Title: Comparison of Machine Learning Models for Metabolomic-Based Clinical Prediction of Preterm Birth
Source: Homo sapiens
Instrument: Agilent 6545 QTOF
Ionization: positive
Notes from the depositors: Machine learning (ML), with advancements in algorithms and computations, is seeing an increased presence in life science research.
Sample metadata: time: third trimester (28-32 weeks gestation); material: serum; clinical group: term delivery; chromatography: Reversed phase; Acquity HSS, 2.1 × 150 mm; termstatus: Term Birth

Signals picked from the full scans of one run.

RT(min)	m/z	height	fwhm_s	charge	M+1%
3.21	315.147	8.6e3	4	1	12
3.21	302.195	9.3e3	4	1	12
3.22	207.110	5.2e4	3	1	7
3.26	239.139	3.9e4	4	1	9
3.26	215.089	2.3e4	3	1	6
3.26	261.120	5.9e3	4	1	12
3.27	187.094	3.2e5	3	1	5
3.28	169.083	2.4e4	3	1	6
3.28	276.143	7.8e3	4	1	14
3.29	301.125	6.3e3	7	-	-
3.30	229.068	2.4e4	4	1	7
3.33	181.083	1.2e4	5	-	-
3.33	213.073	7.6e3	4	1	9
3.34	305.146	1.5e4	9	1	12
3.34	211.094	7.3e3	14	-	-
3.34	268.117	1.4e4	8	1	11
3.37	185.079	6.4e4	3	1	5
3.37	207.060	2.5e4	3	1	6
3.37	127.075	1.3e4	3	1	6
3.37	247.048	5.4e3	4	1	8
3.37	367.148	5.8e3	6	1	17
3.38	241.104	1.1e4	4	1	9
3.39	224.089	4.0e4	3	-	-
3.39	215.089	1.3e4	3	1	6
3.39	197.078	2.3e4	3	1	6
3.40	227.088	6.6e3	4	1	10
3.41	303.140	8.8e3	3	1	12
3.42	261.131	2.0e5	3	1	7
3.43	157.084	5.7e5	3	1	5
3.44	181.072	3.9e4	3	1	7
3.45	183.062	2.4e4	4	1	5
3.45	263.136	7.9e3	3	1	10
3.46	199.094	6.9e3	7	-	-
3.47	144.081	2.3e4	3	-	-
3.47	159.092	1.8e4	3	1	9
3.48	205.098	7.4e5	4	1	10
3.48	188.071	7.2e5	4	1	11
3.48	146.060	2.5e4	3	1	7
3.48	118.065	2.0e4	3	1	7
3.48	227.081	1.4e4	3	1	9
